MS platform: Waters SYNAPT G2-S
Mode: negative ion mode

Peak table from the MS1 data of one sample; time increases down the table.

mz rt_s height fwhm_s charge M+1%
477.104 176 1.7e3 5 - -
463.089 176 1.7e3 5 1 23
643.221 176 1.6e3 4 - -
630.184 176 1.2e3 6 - -
289.038 176 7.4e2 13 - -
665.173 176 4.0e2 11 - -
372.145 176 4.0e2 7 - -
401.146 176 2.7e2 12 - -
299.056 178 4.3e3 4 - -
166.059 178 2.4e3 5 - -
307.139 178 2.1e3 5 - -
204.067 178 1.9e3 5 - -
364.180 178 1.6e3 10 - -
440.157 178 8.8e2 8 - -
415.145 178 8.3e2 6 - -
101.024 178 3.0e2 24 - -
213.075 178 2.9e2 11 - -
467.059 179 1.7e3 6 - -
491.156 179 1.4e3 3 - -
256.119 179 1.3e3 3 - -
359.134 179 1.3e3 8 - -
153.092 179 1.1e3 5 - -
424.163 179 9.1e2 6 - -
193.086 179 6.3e2 4 - -
190.017 179 4.2e2 27 - -
416.156 180 2.9e3 4 1 24
427.197 180 2.6e3 7 1 17
239.090 180 2.4e3 5 - -
155.107 180 1.7e3 9 - -
196.061 180 1.2e3 4 - -
595.130 180 1.0e3 6 1 45
377.182 180 4.9e2 10 - -
285.040 180 3.9e2 7 - -
791.242 180 3.4e2 6 - -
268.119 180 3.2e2 8 - -
283.061 181 2.4e3 5 - -
318.138 181 2.0e3 4 - -
203.083 181 1.3e3 3 - -
225.113 181 1.0e3 7 - -
254.048 181 1.0e3 5 - -
319.212 181 7.7e2 6 - -
268.038 181 6.5e2 4 - -
301.086 181 6.1e2 6 - -
326.162 181 3.4e2 19 - -
179.055 181 3.2e2 5 - -
120.045 182 3.2e3 4 - -
303.109 182 3.0e3 4 - -
296.113 182 1.9e3 4 - -
136.040 182 1.5e3 4 - -
130.998 182 7.6e2 10 - -
598.123 182 3.3e2 26 - -
253.035 183 1.4e3 11 1 18
380.176 183 8.2e2 7 - -
637.140 183 8.1e2 5 - -
273.170 183 7.0e2 5 - -
295.129 183 6.6e2 12 - -
187.097 183 6.3e2 11 - -
247.018 183 6.0e2 5 - -
404.174 183 5.2e2 13 - -
524.215 183 4.8e2 5 - -
828.222 183 2.8e2 9 1 53
316.122 183 2.7e2 15 - -
397.151 184 4.3e3 4 1 13
309.101 184 2.2e3 7 1 11
165.019 184 2.0e3 3 - -
660.103 184 1.7e3 4 1 44
469.076 184 1.6e3 7 1 18
403.160 184 1.5e3 4 - -
129.091 184 1.4e3 8 - -
287.149 184 1.4e3 5 1 22
387.106 184 7.0e2 4 - -
103.003 184 6.9e2 17 - -
682.085 184 6.5e2 6 - -
169.123 184 6.2e2 4 - -
461.109 184 5.3e2 4 - -
485.048 184 4.6e2 4 - -
536.129 184 4.1e2 5 - -
305.160 184 3.7e2 8 - -
121.029 184 3.2e2 11 - -
430.182 184 3.2e2 7 - -
363.161 184 3.0e2 8 - -
289.165 185 3.7e3 8 1 14
556.254 185 3.6e3 4 - -
258.135 185 2.1e3 4 - -
365.182 185 1.4e3 6 - -
346.133 185 1.0e3 7 - -
562.273 185 7.2e2 4 - -
407.089 185 6.8e2 4 - -
341.090 185 5.8e2 7 - -
399.039 185 4.0e2 10 - -
338.043 185 3.9e2 29 - -
331.139 185 3.8e2 13 - -
227.093 185 3.6e2 6 - -
399.123 185 3.5e2 10 - -
479.110 185 3.3e2 31 - -
405.119 186 3.0e3 6 - -
240.124 186 2.5e3 5 - -
332.117 186 2.1e3 6 1 12
359.134 186 2.1e3 5 - -
375.129 186 1.7e3 6 1 26
